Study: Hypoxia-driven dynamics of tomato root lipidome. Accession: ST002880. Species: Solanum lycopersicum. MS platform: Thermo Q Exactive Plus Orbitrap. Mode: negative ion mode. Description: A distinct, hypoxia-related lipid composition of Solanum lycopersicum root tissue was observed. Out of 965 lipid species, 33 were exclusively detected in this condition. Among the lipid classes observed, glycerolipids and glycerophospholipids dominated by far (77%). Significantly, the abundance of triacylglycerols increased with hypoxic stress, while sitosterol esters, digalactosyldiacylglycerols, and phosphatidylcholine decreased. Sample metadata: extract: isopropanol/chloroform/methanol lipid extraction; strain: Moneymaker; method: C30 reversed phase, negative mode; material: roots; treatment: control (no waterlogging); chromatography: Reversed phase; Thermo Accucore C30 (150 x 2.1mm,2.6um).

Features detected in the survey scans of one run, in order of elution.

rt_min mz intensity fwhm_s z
17.50 113.023 2.1e5 50 -
17.50 827.590 9.0e4 11 -
17.50 100.944 5.9e4 11 -
17.50 501.395 5.2e4 10 -
17.52 131.914 3.0e5 77 -
17.52 210.916 2.1e5 229 -
17.52 112.980 2.0e5 38 -
17.52 844.607 1.2e5 13 1
17.52 115.959 1.1e5 13 -
17.52 854.629 9.4e4 13 1
17.52 159.039 9.0e4 13 -
17.52 763.550 7.2e4 11 -
17.55 214.909 1.1e5 101 -
17.55 116.969 7.9e4 50 -
17.58 115.916 1.5e5 26 -
17.58 332.855 1.2e5 170 -
17.58 144.917 9.6e4 40 -
17.58 158.892 6.5e4 11 -
17.58 337.856 5.2e4 30 -
17.60 303.899 3.7e5 74 1
17.60 335.912 8.6e4 18 -
17.60 180.883 7.2e4 46 -
17.60 112.998 6.8e4 16 -
17.63 417.876 2.3e5 67 -
17.63 158.983 1.2e5 11 -
17.63 144.928 9.9e4 96 -
17.63 443.823 5.5e4 24 -
17.63 132.915 5.0e4 50 -
17.66 119.923 1.9e5 72 -
17.66 798.566 1.2e5 11 1
17.68 206.883 8.3e4 83 -
17.68 158.892 6.2e4 13 -
17.68 329.902 5.4e4 34 -
17.68 214.914 5.1e4 74 -
17.71 199.850 5.5e5 75 -
17.71 756.555 3.3e5 11 1
17.71 160.990 1.4e5 311 -
17.71 158.981 1.1e5 35 -
17.71 159.040 1.0e5 90 -
17.71 418.877 9.2e4 35 1
17.71 116.968 9.0e4 58 -
17.71 471.385 5.9e4 8 -
17.74 115.941 1.0e5 98 -
17.74 806.592 5.4e4 11 -
17.76 244.849 9.3e4 72 -
17.76 112.998 8.1e4 32 -
17.76 114.018 5.6e4 13 -
17.79 293.870 6.0e4 69 -
17.82 195.931 5.1e4 38 -
17.84 744.556 9.8e4 11 1
17.84 144.917 9.8e4 46 -
17.84 127.039 7.6e4 22 -
17.87 115.915 1.8e5 50 -
17.87 158.892 6.0e4 8 -
17.87 204.882 5.6e4 54 -
17.90 100.925 5.6e5 16 -
17.90 144.979 9.2e4 53 -
17.92 134.921 2.5e5 40 -
17.92 112.981 2.3e5 38 -
17.92 101.923 2.1e5 283 -
17.92 116.924 1.4e5 99 -
17.92 115.960 1.4e5 19 -
17.92 144.980 6.9e4 14 -
17.95 827.590 1.7e5 10 1
17.95 101.940 1.4e5 298 -
17.98 145.930 4.8e5 273 -
17.98 338.858 1.3e5 243 -
17.98 144.928 9.1e4 32 -
17.98 127.039 7.3e4 11 -
17.98 213.918 5.6e4 38 -
18.00 832.608 5.6e5 13 1
18.03 115.961 1.1e5 22 -
18.03 116.931 1.1e5 198 -
18.03 991.658 6.5e4 11 1
18.08 112.980 2.3e5 42 -
18.08 756.555 2.1e5 10 1
18.08 654.568 8.1e4 11 1
18.11 815.591 6.3e4 10 -
18.14 112.945 1.7e5 53 -
18.14 242.906 1.5e5 78 -
18.14 115.879 1.3e5 53 -
18.14 158.909 1.3e5 51 -
18.14 132.899 8.1e4 22 -
18.14 341.240 4.9e4 21 -
18.16 201.858 5.2e5 62 -
18.16 256.906 3.8e5 82 -
18.16 135.894 2.2e5 18 -
18.16 862.654 1.6e5 21 1
18.16 384.263 1.3e5 19 1
18.16 202.857 1.1e5 18 -
18.16 116.886 8.8e4 101 -
18.16 150.888 7.8e4 24 -
18.16 137.891 7.6e4 14 -
18.19 198.864 2.4e5 27 -
18.19 341.857 2.3e5 88 -
18.19 828.577 1.5e5 14 -
18.19 681.513 1.3e5 10 1
18.19 343.853 9.5e4 26 -
18.19 751.483 6.3e4 10 -
18.19 815.645 6.2e4 8 -
